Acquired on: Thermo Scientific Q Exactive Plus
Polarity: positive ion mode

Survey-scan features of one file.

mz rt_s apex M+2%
534.4508 803 5.1e5 -
297.2422 804 6.2e5 -
441.2607 804 5.3e5 -
431.3110 805 1.2e6 -
514.3755 805 1.0e6 -
413.3732 805 1.0e6 -
471.3388 805 7.6e5 -
207.1904 805 6.3e5 -
570.3838 805 3.4e6 5
449.3262 805 1.6e6 -
311.1636 805 1.1e6 -
492.3624 805 1.1e6 -
427.3136 806 2.0e6 -
658.4722 806 1.8e6 -
642.4410 806 1.0e6 -
470.3494 806 1.0e6 -
460.3410 806 5.2e5 -
284.3308 806 5.1e5 -
587.4041 806 4.7e5 -
599.1148 807 1.8e6 -
336.5431 807 1.8e6 -
577.1327 807 1.4e6 -
357.0563 807 1.3e6 -
730.5294 807 9.2e5 -
378.5698 807 6.4e5 -
480.3076 807 5.0e5 -
450.2033 808 4.2e6 30
433.1768 808 2.7e6 30
235.1690 808 2.5e6 -
792.5658 808 1.1e6 -
405.3002 808 1.0e6 -
271.2265 808 4.9e5 -
204.1381 808 4.7e5 -
455.1585 808 4.7e5 -
327.2137 809 3.1e6 -
748.5400 809 2.8e6 -
305.2318 809 1.1e6 -
448.3366 809 6.6e5 -
543.3771 809 5.2e5 -
249.1846 809 1.7e6 -
287.2213 809 8.4e5 -
521.3650 809 6.5e5 -
630.4414 809 6.2e5 -
371.2399 810 4.2e6 -
498.3627 810 3.9e6 -
542.3886 810 2.2e6 14
522.3542 810 1.7e6 7
438.2970 810 1.4e6 -
586.4151 810 1.2e6 -
349.2580 810 1.2e6 -
414.2269 810 1.1e6 -
642.4052 810 6.5e5 -
393.2840 810 6.0e5 -
804.5657 810 5.5e5 -
295.2264 810 5.0e5 -
716.4778 810 4.7e5 -
415.2660 811 1.8e6 -
665.4435 811 7.8e5 -
459.2922 811 7.4e5 -
614.4461 811 7.2e5 -
401.3408 811 4.9e5 -
621.4173 812 1.7e6 -
599.4355 812 1.3e6 -
477.3396 812 6.2e5 -
312.2530 812 4.8e5 -
499.3518 812 4.7e5 -
454.3884 813 1.4e6 -
500.3592 813 1.3e6 -
570.4198 813 1.3e6 -
675.4757 813 5.1e5 -
577.3908 813 2.2e6 -
555.4092 813 2.2e6 -
653.4627 813 7.1e5 -
656.4564 813 4.8e5 -
614.4097 814 3.7e6 -
478.3472 814 2.1e6 -
526.3935 814 1.7e6 -
541.5371 814 5.8e5 -
491.3720 814 5.4e5 -
263.2367 815 1.5e6 -
631.4496 815 9.8e5 -
247.2263 815 7.9e5 -
773.5606 815 7.6e5 -
353.1771 815 4.9e5 -
790.5868 816 4.2e6 14
151.0962 816 4.0e6 -
456.3339 816 3.7e6 -
482.3682 816 2.4e6 -
424.3621 816 2.1e6 -
195.1223 816 1.8e6 -
89.0599 816 1.6e6 -
380.3356 816 1.4e6 -
468.3881 816 1.4e6 -
89.0584 816 1.4e6 -
239.1485 816 1.3e6 -
85.1015 816 1.3e6 -
85.1000 816 1.2e6 -
417.2606 816 9.2e5 -
133.0859 816 8.8e5 -
685.4724 816 8.3e5 -
330.2632 816 8.3e5 -
387.2838 816 8.2e5 -
707.4541 816 7.2e5 -
269.2084 816 7.1e5 -
795.5418 816 6.5e5 -
550.3861 816 5.8e5 -
99.0810 816 5.5e5 -
107.0701 816 5.3e5 -
113.9635 816 2.5e6 -
359.2940 816 2.2e6 -
850.6072 816 1.6e6 -
501.3538 816 9.4e5 -
609.4365 816 8.5e5 -
97.4241 816 5.7e5 -
256.1203 816 5.2e5 -
438.3418 817 2.7e6 -
272.2581 817 1.1e6 -
425.8078 817 1.1e6 -
532.3838 817 1.0e6 -
587.4230 817 9.6e5 -
480.4037 817 9.6e5 -
322.2736 817 8.9e5 -
436.7991 817 7.6e5 -
269.2471 817 7.3e5 -
443.3510 817 6.1e5 -
443.2975 817 5.4e5 -
573.3029 817 5.4e5 -
461.3615 817 4.6e5 -
399.2506 817 4.6e5 -
806.5818 818 4.1e6 12
394.3161 818 1.3e6 -
403.7947 818 1.3e6 -
414.7857 818 8.6e5 -
353.2681 818 5.7e5 -
395.2818 818 5.7e5 -
361.2345 819 3.6e6 -
412.3081 819 2.6e6 -
405.2606 819 2.3e6 -
488.3574 819 2.0e6 -
227.1276 819 1.5e6 -
383.2787 819 1.4e6 -
449.2867 819 6.4e5 -
121.0646 819 5.7e5 -
543.3968 820 1.2e6 -
565.4100 820 1.1e6 -
830.2280 820 7.0e5 -
835.1830 820 6.9e5 -
219.1743 820 6.9e5 -
344.2215 820 5.8e5 -
381.7819 820 5.7e5 -
767.5114 820 5.6e5 -
464.3128 820 5.5e5 -
373.2691 820 5.3e5 -
628.4256 820 2.3e6 8
723.4850 821 7.2e5 -
644.4571 821 5.7e5 -
700.4828 822 9.5e5 -
270.2425 822 6.6e5 -
679.4589 823 1.7e6 -
657.4772 823 1.4e6 -
499.3712 823 1.4e6 -
716.5141 823 1.3e6 -
521.3836 823 1.2e6 -
600.4308 823 9.7e5 -
594.4125 823 5.3e5 -
788.5712 824 8.9e5 -
572.3994 824 5.1e5 -
635.4328 824 3.1e6 -
613.4512 824 2.4e6 -
477.3576 824 1.3e6 -
774.5196 824 4.9e5 -
500.3594 825 7.2e5 -
550.3866 825 6.8e5 -
478.3471 826 1.3e6 -
269.2471 826 7.3e5 -
528.3732 826 5.9e5 -
279.1588 827 2.9e6 -
149.0231 827 1.9e6 -
717.5176 827 5.5e5 -
456.3342 828 3.4e6 -
672.4512 828 2.9e6 11
214.2162 828 2.8e6 -
506.3604 828 9.3e5 -
297.2420 828 9.1e5 -
563.3542 828 8.1e5 -
455.8460 828 5.1e5 -
862.6070 828 4.9e5 -
279.2315 828 4.9e5 -
485.3548 828 4.8e5 -
786.2009 828 3.3e6 -
672.4874 828 2.3e6 -
540.5338 828 1.6e6 -
791.1558 828 1.2e6 -
228.2319 828 8.4e5 -
570.4566 828 7.2e5 -
412.3530 828 7.2e5 -
429.3719 828 6.8e5 -
479.3723 828 5.0e5 -
732.5075 828 4.6e5 -
341.2292 829 3.0e6 -
